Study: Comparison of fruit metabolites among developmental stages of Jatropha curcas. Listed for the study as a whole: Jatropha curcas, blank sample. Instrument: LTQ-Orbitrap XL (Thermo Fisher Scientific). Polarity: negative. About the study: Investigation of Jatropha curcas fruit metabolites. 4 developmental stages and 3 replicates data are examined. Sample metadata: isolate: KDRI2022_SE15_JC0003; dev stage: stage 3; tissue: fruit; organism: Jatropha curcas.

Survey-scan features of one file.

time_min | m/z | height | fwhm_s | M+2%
15.35 | 373.113 | 1.4e5 | 7 | -
15.35 | 833.067 | 1.2e5 | 40 | -
15.35 | 577.552 | 7.1e4 | 14 | -
15.38 | 341.090 | 1.7e5 | 7 | -
15.38 | 535.165 | 1.6e5 | 9 | -
15.38 | 563.160 | 1.3e5 | 7 | -
15.38 | 179.059 | 7.2e4 | 26 | -
15.41 | 818.075 | 6.7e5 | 105 | -
15.44 | 377.108 | 3.9e5 | 7 | -
15.44 | 261.007 | 1.1e5 | 9 | -
15.44 | 331.103 | 9.1e4 | 11 | -
15.47 | 311.098 | 1.6e5 | 11 | -
15.47 | 795.173 | 7.4e4 | 9 | -
15.47 | 577.443 | 6.9e4 | 35 | -
15.49 | 480.143 | 1.9e5 | 11 | -
15.49 | 659.181 | 8.8e4 | 11 | -
15.49 | 381.139 | 8.0e4 | 7 | -
15.49 | 351.003 | 7.0e4 | 7 | -
15.52 | 129.019 | 3.2e5 | 9 | -
15.52 | 941.196 | 1.2e5 | 11 | -
15.52 | 163.957 | 7.8e4 | 62 | -
15.55 | 313.056 | 1.7e5 | 18 | -
15.55 | 533.149 | 1.7e5 | 9 | -
15.55 | 478.127 | 1.3e5 | 11 | -
15.55 | 199.063 | 7.6e4 | 39 | -
15.55 | 715.220 | 7.4e4 | 47 | -
15.58 | 813.076 | 3.0e5 | 12 | -
15.58 | 743.202 | 1.2e5 | 11 | -
15.61 | 147.030 | 7.1e4 | 131 | -
15.61 | 1180.197 | 7.0e4 | 11 | -
15.64 | 833.356 | 1.3e5 | 112 | -
15.64 | 865.295 | 1.1e5 | 117 | -
15.64 | 179.052 | 6.9e4 | 12 | -
15.67 | 519.053 | 2.0e5 | 9 | -
15.67 | 832.185 | 1.2e5 | 9 | -
15.70 | 399.024 | 6.7e5 | 156 | -
15.70 | 215.032 | 6.3e5 | 55 | -
15.70 | 384.078 | 2.5e5 | 67 | -
15.70 | 217.029 | 1.8e5 | 39 | -
15.70 | 375.092 | 1.8e5 | 7 | -
15.70 | 441.931 | 1.4e5 | 91 | -
15.70 | 541.082 | 1.2e5 | 11 | -
15.70 | 604.112 | 9.7e4 | 9 | -
15.70 | 268.961 | 8.2e4 | 21 | -
15.70 | 174.956 | 8.0e4 | 53 | -
15.70 | 265.970 | 8.0e4 | 44 | -
15.70 | 329.087 | 7.5e4 | 7 | -
15.73 | 219.965 | 4.8e5 | 171 | -
15.73 | 221.962 | 3.4e5 | 169 | -
15.73 | 112.985 | 1.4e5 | 41 | -
15.73 | 411.097 | 1.2e5 | 102 | -
15.73 | 699.205 | 1.0e5 | 79 | -
15.76 | 698.213 | 4.3e5 | 72 | -
15.76 | 442.924 | 4.0e5 | 105 | -
15.76 | 876.327 | 3.7e5 | 229 | -
15.76 | 1179.430 | 2.8e5 | 86 | -
15.76 | 1449.790 | 2.3e5 | 114 | -
15.76 | 225.056 | 1.4e5 | 28 | -
15.76 | 1321.647 | 1.3e5 | 68 | -
15.76 | 439.933 | 1.2e5 | 21 | -
15.76 | 416.089 | 1.1e5 | 74 | -
15.76 | 209.055 | 1.0e5 | 157 | -
15.76 | 661.399 | 7.2e4 | 161 | -
15.79 | 259.129 | 9.1e4 | 9 | -
15.82 | 654.174 | 3.7e5 | 11 | -
15.82 | 305.066 | 2.2e5 | 9 | -
15.82 | 525.034 | 1.5e5 | 12 | -
15.82 | 341.043 | 1.4e5 | 7 | -
15.82 | 781.051 | 1.3e5 | 107 | -
15.82 | 527.031 | 1.1e5 | 7 | -
15.85 | 503.139 | 9.4e4 | 7 | -
15.85 | 1166.180 | 9.0e4 | 37 | -
15.85 | 189.076 | 8.6e4 | 11 | -
15.85 | 739.185 | 8.3e4 | 9 | -
15.88 | 119.035 | 5.8e5 | 269 | -
15.88 | 285.024 | 3.8e5 | 9 | -
15.88 | 225.065 | 3.4e5 | 12 | -
15.88 | 225.057 | 2.3e5 | 23 | -
15.88 | 225.067 | 1.6e5 | 26 | -
15.88 | 451.123 | 1.4e5 | 9 | -
15.88 | 510.154 | 1.4e5 | 154 | -
15.88 | 179.053 | 1.4e5 | 25 | -
15.88 | 135.030 | 7.0e4 | 42 | -
15.97 | 322.122 | 1.7e5 | 121 | -
15.99 | 378.067 | 8.7e4 | 9 | -
15.99 | 345.082 | 8.6e4 | 7 | -
15.99 | 403.123 | 8.2e4 | 7 | -
15.99 | 905.175 | 7.8e4 | 11 | -
15.99 | 664.180 | 7.2e4 | 7 | -
16.02 | 508.178 | 2.5e5 | 14 | -
16.02 | 267.071 | 1.1e5 | 129 | -
16.02 | 877.329 | 1.1e5 | 102 | -
16.02 | 679.077 | 1.0e5 | 11 | -
16.05 | 242.051 | 1.8e5 | 48 | -
16.05 | 492.171 | 1.1e5 | 7 | -
16.08 | 645.129 | 6.4e5 | 9 | -
16.11 | 803.092 | 1.6e5 | 11 | -
16.11 | 847.083 | 8.8e4 | 18 | -
16.14 | 527.176 | 1.2e5 | 9 | -
16.14 | 481.170 | 6.8e4 | 12 | -
16.17 | 351.129 | 1.1e5 | 9 | -
16.20 | 253.056 | 2.5e5 | 256 | -
16.23 | 305.066 | 1.7e5 | 7 | -
16.23 | 648.185 | 1.4e5 | 9 | -
16.26 | 440.927 | 8.0e5 | 77 | -
16.26 | 438.930 | 6.1e5 | 117 | -
16.26 | 401.021 | 4.2e5 | 157 | -
16.26 | 962.496 | 2.6e5 | 19 | -
16.26 | 395.110 | 2.1e5 | 119 | -
16.26 | 225.056 | 1.9e5 | 9 | -
16.26 | 335.004 | 1.8e5 | 19 | -
16.26 | 1450.792 | 1.2e5 | 54 | -
16.26 | 403.019 | 9.4e4 | 19 | -
16.26 | 1135.655 | 9.2e4 | 37 | -
16.26 | 225.067 | 8.9e4 | 44 | -
16.29 | 571.070 | 2.0e5 | 157 | -
16.29 | 1180.434 | 9.8e4 | 28 | -
16.29 | 444.921 | 8.6e4 | 42 | -
16.35 | 739.186 | 2.3e5 | 9 | -
16.35 | 843.181 | 2.1e5 | 16 | -
16.35 | 1313.119 | 1.3e5 | 35 | -
16.35 | 445.193 | 1.3e5 | 8 | -
16.35 | 811.071 | 7.7e4 | 7 | -
16.37 | 967.161 | 7.1e5 | 8 | 19
16.37 | 573.072 | 1.4e5 | 12 | -
16.37 | 472.157 | 8.7e4 | 7 | -
16.37 | 581.044 | 7.4e4 | 14 | -
16.37 | 617.098 | 7.0e4 | 12 | -
16.40 | 546.072 | 6.2e5 | 12 | -
16.40 | 703.046 | 4.1e5 | 12 | 59
16.40 | 605.121 | 1.3e5 | 9 | -
16.40 | 529.082 | 7.6e4 | 8 | -
16.43 | 519.053 | 7.4e5 | 14 | 36
16.43 | 551.064 | 9.3e4 | 15 | -
16.49 | 597.144 | 2.4e5 | 9 | -
16.49 | 656.558 | 9.9e4 | 14 | -
16.52 | 570.276 | 1.5e5 | 9 | -
16.52 | 364.124 | 8.7e4 | 9 | -
16.52 | 302.172 | 8.2e4 | 7 | -
16.52 | 199.065 | 7.3e4 | 14 | -
16.55 | 242.051 | 1.5e5 | 49 | -
16.55 | 381.014 | 1.4e5 | 93 | -
16.55 | 497.128 | 1.1e5 | 9 | -
16.55 | 189.040 | 7.9e4 | 26 | -
16.55 | 451.123 | 7.1e4 | 9 | -
16.58 | 342.087 | 8.6e4 | 5 | -
16.58 | 837.098 | 7.7e4 | 24 | -
16.60 | 555.154 | 1.4e5 | 9 | -
16.63 | 803.092 | 5.8e5 | 11 | 12
16.63 | 732.061 | 1.6e5 | 12 | -
16.63 | 386.108 | 1.2e5 | 11 | -
16.63 | 679.077 | 1.1e5 | 11 | -
16.63 | 596.115 | 8.6e4 | 12 | -
16.63 | 252.051 | 6.8e4 | 9 | -
16.66 | 983.061 | 5.3e5 | 12 | 21
16.66 | 784.147 | 9.3e4 | 12 | -
16.66 | 957.082 | 7.9e4 | 23 | -
16.69 | 191.056 | 5.7e5 | 12 | -
16.69 | 179.035 | 4.0e5 | 9 | -
16.69 | 707.181 | 2.2e5 | 9 | -
16.75 | 189.076 | 4.1e5 | 9 | -
16.75 | 225.057 | 1.8e5 | 18 | -
16.75 | 179.052 | 8.8e4 | 19 | -
16.75 | 648.059 | 8.6e4 | 14 | -
16.75 | 899.223 | 7.6e4 | 7 | -
16.78 | 459.208 | 7.4e5 | 9 | -
16.78 | 659.177 | 1.3e5 | 11 | -
16.78 | 187.061 | 1.3e5 | 11 | -
16.78 | 445.229 | 1.1e5 | 7 | -
16.78 | 538.185 | 6.8e4 | 12 | -
16.81 | 400.027 | 1.4e5 | 9 | -
16.81 | 1025.072 | 1.1e5 | 11 | -
16.81 | 835.353 | 9.0e4 | 25 | -
16.81 | 393.141 | 7.8e4 | 7 | -
16.84 | 578.152 | 2.4e5 | 11 | -
16.84 | 869.248 | 1.9e5 | 9 | -
16.84 | 1157.311 | 1.4e5 | 11 | -
16.84 | 227.055 | 1.4e5 | 7 | -
16.84 | 576.164 | 1.0e5 | 9 | -
16.87 | 741.186 | 1.7e5 | 9 | -
16.87 | 241.035 | 8.7e4 | 9 | -
16.87 | 501.266 | 8.0e4 | 7 | -
16.90 | 145.050 | 2.6e5 | 7 | -
16.90 | 737.082 | 1.5e5 | 21 | -
16.90 | 759.197 | 1.3e5 | 16 | -
16.90 | 831.088 | 1.2e5 | 14 | -
16.90 | 225.067 | 8.7e4 | 33 | -
16.90 | 442.091 | 7.0e4 | 9 | -
16.90 | 329.087 | 6.9e4 | 9 | -
16.93 | 399.529 | 1.2e5 | 9 | -
16.93 | 199.064 | 7.5e4 | 27 | -
16.93 | 983.097 | 7.0e4 | 14 | -
16.96 | 1178.427 | 5.4e5 | 158 | -
16.96 | 627.155 | 2.5e5 | 11 | -
16.96 | 304.112 | 2.5e5 | 236 | -
16.96 | 660.396 | 2.4e5 | 236 | -
16.96 | 1147.690 | 1.7e5 | 169 | -
16.96 | 965.086 | 1.2e5 | 11 | -
16.99 | 1145.683 | 6.4e5 | 236 | -
16.99 | 868.241 | 1.5e5 | 7 | -
16.99 | 699.217 | 9.3e4 | 11 | -
16.99 | 816.059 | 7.5e4 | 21 | -
17.02 | 739.186 | 2.0e5 | 9 | -
17.02 | 674.184 | 9.3e4 | 7 | -
17.02 | 723.191 | 8.9e4 | 10 | -
17.04 | 1303.370 | 2.6e5 | 10 | 35
17.07 | 514.119 | 3.1e5 | 9 | -
17.07 | 815.056 | 1.9e5 | 31 | -
17.07 | 861.062 | 1.4e5 | 24 | -
17.07 | 795.212 | 8.7e4 | 7 | -
17.07 | 665.132 | 7.0e4 | 9 | -
17.07 | 1360.363 | 6.9e4 | 9 | -
17.10 | 487.100 | 7.0e5 | 9 | 30
17.10 | 800.232 | 6.7e5 | 10 | -
17.10 | 671.092 | 4.6e5 | 10 | 68
17.10 | 1049.273 | 4.0e5 | 7 | 31
17.10 | 1195.297 | 3.0e5 | 9 | 21
17.10 | 287.055 | 2.8e5 | 9 | -
17.10 | 650.207 | 2.7e5 | 7 | -
17.10 | 244.082 | 2.3e5 | 10 | -
17.10 | 378.140 | 2.0e5 | 9 | -
17.10 | 137.024 | 1.3e5 | 9 | -
17.10 | 541.118 | 1.0e5 | 9 | -
17.10 | 477.102 | 9.8e4 | 10 | -
17.13 | 946.253 | 5.3e5 | 12 | 12
17.13 | 633.121 | 4.9e5 | 14 | 24
17.13 | 341.087 | 3.9e5 | 12 | -
17.13 | 817.113 | 2.9e5 | 12 | 57
17.13 | 660.140 | 1.3e5 | 12 | -
17.13 | 671.061 | 1.3e5 | 14 | -
17.13 | 1297.125 | 1.2e5 | 10 | 28
17.13 | 796.228 | 8.2e4 | 7 | -
17.13 | 617.059 | 7.5e4 | 15 | -
17.16 | 639.053 | 4.0e5 | 12 | -
17.16 | 744.264 | 1.1e5 | 7 | -
17.19 | 907.191 | 4.4e5 | 10 | -
17.19 | 633.072 | 2.7e5 | 9 | -
17.19 | 453.092 | 9.3e4 | 9 | -
17.22 | 640.061 | 2.1e5 | 14 | -
17.24 | 1281.130 | 1.9e5 | 17 | 27
17.24 | 611.160 | 1.9e5 | 10 | -
17.24 | 474.244 | 1.7e5 | 10 | -
17.24 | 719.072 | 7.0e4 | 10 | -
17.27 | 443.191 | 4.3e5 | 7 | -
17.27 | 1081.229 | 1.5e5 | 10 | -
17.27 | 483.062 | 1.3e5 | 10 | -
17.27 | 271.045 | 1.0e5 | 10 | -
17.30 | 885.243 | 6.0e5 | 10 | -
17.30 | 643.186 | 4.9e5 | 10 | -
17.30 | 546.072 | 4.4e5 | 10 | -
17.30 | 619.129 | 3.6e5 | 15 | -
17.30 | 931.249 | 2.8e5 | 8 | -
17.30 | 573.072 | 1.6e5 | 8 | -
17.30 | 601.118 | 1.4e5 | 15 | -
17.30 | 529.082 | 1.4e5 | 10 | -
17.30 | 331.066 | 1.3e5 | 15 | -
17.30 | 313.056 | 9.5e4 | 8 | -
17.30 | 581.044 | 9.3e4 | 8 | -
17.30 | 617.098 | 9.1e4 | 5 | -
17.30 | 551.064 | 7.5e4 | 10 | -
17.30 | 673.176 | 7.1e4 | 8 | -
17.30 | 1097.471 | 6.9e4 | 8 | -
17.33 | 703.046 | 6.6e5 | 8 | 64
17.33 | 371.098 | 2.3e5 | 8 | -
17.33 | 637.139 | 1.4e5 | 15 | -
17.36 | 337.092 | 1.8e5 | 10 | -
17.36 | 683.145 | 1.2e5 | 12 | -
17.38 | 586.051 | 3.8e5 | 9 | -
17.38 | 541.053 | 2.6e5 | 7 | -
17.38 | 285.061 | 2.2e5 | 9 | -
17.38 | 1050.290 | 7.9e4 | 63 | -
17.41 | 1313.120 | 5.1e5 | 26 | 27
17.41 | 741.186 | 2.1e5 | 12 | -
17.41 | 493.043 | 1.1e5 | 9 | -
17.41 | 475.144 | 7.1e4 | 7 | -
17.44 | 656.056 | 6.1e5 | 26 | -
17.44 | 649.154 | 5.8e5 | 9 | -
17.44 | 659.181 | 3.3e5 | 9 | -
17.44 | 672.157 | 2.8e5 | 7 | -
17.44 | 613.175 | 2.3e5 | 9 | -
17.44 | 926.241 | 1.5e5 | 9 | -
17.44 | 209.045 | 1.2e5 | 9 | -
17.44 | 1299.317 | 1.1e5 | 9 | -
17.44 | 797.103 | 1.0e5 | 7 | -
17.44 | 575.532 | 7.3e4 | 14 | -
17.47 | 678.196 | 1.2e5 | 9 | -
17.47 | 199.066 | 7.7e4 | 22 | -
17.50 | 706.577 | 3.4e5 | 9 | -
17.53 | 327.108 | 5.4e5 | 9 | -
17.53 | 373.113 | 5.1e5 | 9 | -
17.53 | 1256.640 | 3.4e5 | 7 | -
17.53 | 451.123 | 2.3e5 | 9 | -
17.53 | 737.551 | 1.7e5 | 12 | -
17.53 | 676.217 | 1.6e5 | 11 | -
17.53 | 627.155 | 1.2e5 | 14 | -
17.53 | 629.070 | 9.9e4 | 16 | -
17.53 | 650.569 | 9.4e4 | 9 | -
17.53 | 636.549 | 9.1e4 | 9 | -
17.53 | 165.055 | 9.1e4 | 9 | -
17.53 | 645.554 | 7.8e4 | 11 | -
17.56 | 497.129 | 4.2e5 | 9 | -
17.56 | 495.077 | 4.1e5 | 18 | -
17.56 | 1072.300 | 2.9e5 | 9 | 15
17.56 | 643.186 | 2.2e5 | 7 | -
17.56 | 717.598 | 2.1e5 | 9 | -
17.56 | 802.120 | 2.0e5 | 14 | -
17.56 | 621.072 | 1.8e5 | 11 | -
17.56 | 1049.288 | 1.7e5 | 75 | -
17.56 | 319.096 | 1.5e5 | 11 | -
17.56 | 153.019 | 1.3e5 | 9 | -
17.56 | 728.269 | 1.2e5 | 12 | -
17.56 | 225.057 | 1.2e5 | 18 | -
17.56 | 341.087 | 1.1e5 | 9 | -
17.56 | 759.168 | 1.0e5 | 7 | -
17.56 | 599.129 | 8.2e4 | 7 | -
17.56 | 800.232 | 7.6e4 | 9 | -
17.59 | 943.160 | 1.1e5 | 9 | -
17.59 | 603.104 | 1.0e5 | 11 | -
17.59 | 621.116 | 8.1e4 | 14 | -
17.62 | 791.093 | 1.5e5 | 20 | -
17.62 | 1154.085 | 9.8e4 | 61 | -
17.65 | 576.038 | 1.6e5 | 11 | -
17.65 | 735.067 | 8.2e4 | 11 | -
17.68 | 387.129 | 4.2e5 | 9 | -
17.68 | 581.149 | 3.2e5 | 7 | -
17.68 | 503.197 | 2.7e5 | 7 | -
17.68 | 1133.301 | 2.6e5 | 9 | -
17.68 | 672.243 | 2.3e5 | 9 | -
17.68 | 1145.114 | 1.7e5 | 11 | -
17.68 | 242.051 | 1.2e5 | 44 | -
17.68 | 395.191 | 8.3e4 | 9 | -
17.68 | 1107.078 | 6.8e4 | 16 | -
17.68 | 543.102 | 6.8e4 | 7 | -
17.71 | 112.985 | 1.2e5 | 40 | -
17.71 | 787.098 | 1.1e5 | 12 | -
17.71 | 578.152 | 6.9e4 | 11 | -
17.74 | 492.035 | 5.6e5 | 21 | -
17.74 | 232.118 | 2.7e5 | 9 | -
17.74 | 609.144 | 1.9e5 | 7 | -
17.74 | 567.033 | 9.4e4 | 14 | -
17.74 | 507.113 | 8.1e4 | 7 | -
17.77 | 647.051 | 9.1e4 | 19 | -
17.77 | 144.038 | 6.8e4 | 42 | -
17.80 | 575.029 | 2.5e5 | 14 | -
17.80 | 814.211 | 2.2e5 | 9 | -
17.80 | 417.103 | 2.1e5 | 9 | -
17.80 | 654.040 | 1.3e5 | 12 | -
17.80 | 797.140 | 1.2e5 | 12 | -
17.80 | 330.166 | 1.1e5 | 9 | -
17.80 | 511.108 | 1.0e5 | 11 | -
17.80 | 501.079 | 8.7e4 | 7 | -
17.80 | 477.159 | 7.9e4 | 9 | -
17.80 | 1115.045 | 7.2e4 | 11 | -
17.83 | 425.165 | 6.3e5 | 9 | -
17.83 | 1151.067 | 3.2e5 | 14 | -
17.83 | 492.536 | 2.5e5 | 21 | -
17.83 | 633.071 | 1.5e5 | 28 | -
17.83 | 967.067 | 9.9e4 | 21 | -
17.83 | 1133.056 | 8.7e4 | 9 | -
17.83 | 685.071 | 8.2e4 | 11 | -
17.86 | 566.024 | 2.2e5 | 14 | -
17.86 | 557.019 | 1.3e5 | 12 | -
17.86 | 651.082 | 1.3e5 | 14 | -
17.86 | 225.057 | 1.2e5 | 35 | -
17.86 | 208.063 | 1.2e5 | 63 | -
17.89 | 189.076 | 2.3e5 | 11 | -
17.89 | 431.118 | 1.8e5 | 9 | -
17.89 | 575.531 | 1.2e5 | 19 | -
17.89 | 829.072 | 1.1e5 | 28 | -
17.89 | 743.202 | 7.8e4 | 16 | -
17.91 | 389.144 | 1.5e5 | 11 | -
17.91 | 350.109 | 8.1e4 | 25 | -
17.91 | 455.096 | 7.2e4 | 7 | -
17.94 | 706.576 | 6.2e5 | 9 | -
17.94 | 611.160 | 4.2e5 | 9 | -
17.94 | 347.007 | 1.1e5 | 9 | -
17.94 | 769.123 | 7.2e4 | 9 | -
17.97 | 341.087 | 2.1e5 | 14 | -
17.97 | 642.232 | 1.6e5 | 9 | -
17.97 | 467.035 | 1.5e5 | 7 | -
18.00 | 564.056 | 5.7e5 | 7 | -
18.00 | 541.053 | 5.4e5 | 11 | -
18.00 | 473.186 | 2.2e5 | 9 | -
18.00 | 1083.113 | 1.8e5 | 11 | -
18.00 | 716.066 | 1.5e5 | 9 | -
18.00 | 225.067 | 1.0e5 | 30 | -
18.00 | 491.045 | 1.0e5 | 16 | -
18.00 | 735.066 | 7.3e4 | 18 | -
18.03 | 765.186 | 1.9e5 | 9 | -
18.03 | 1011.254 | 1.5e5 | 11 | -
18.03 | 998.175 | 1.5e5 | 14 | -
18.03 | 869.035 | 9.5e4 | 11 | 70
18.03 | 685.043 | 9.0e4 | 9 | -
18.06 | 1146.687 | 4.9e5 | 236 | -
18.06 | 401.108 | 3.8e5 | 7 | -
18.06 | 795.077 | 2.1e5 | 7 | -
18.09 | 425.165 | 6.1e5 | 11 | -
18.09 | 931.176 | 1.7e5 | 11 | -
18.09 | 1135.072 | 1.4e5 | 17 | -
18.09 | 379.160 | 1.1e5 | 9 | -
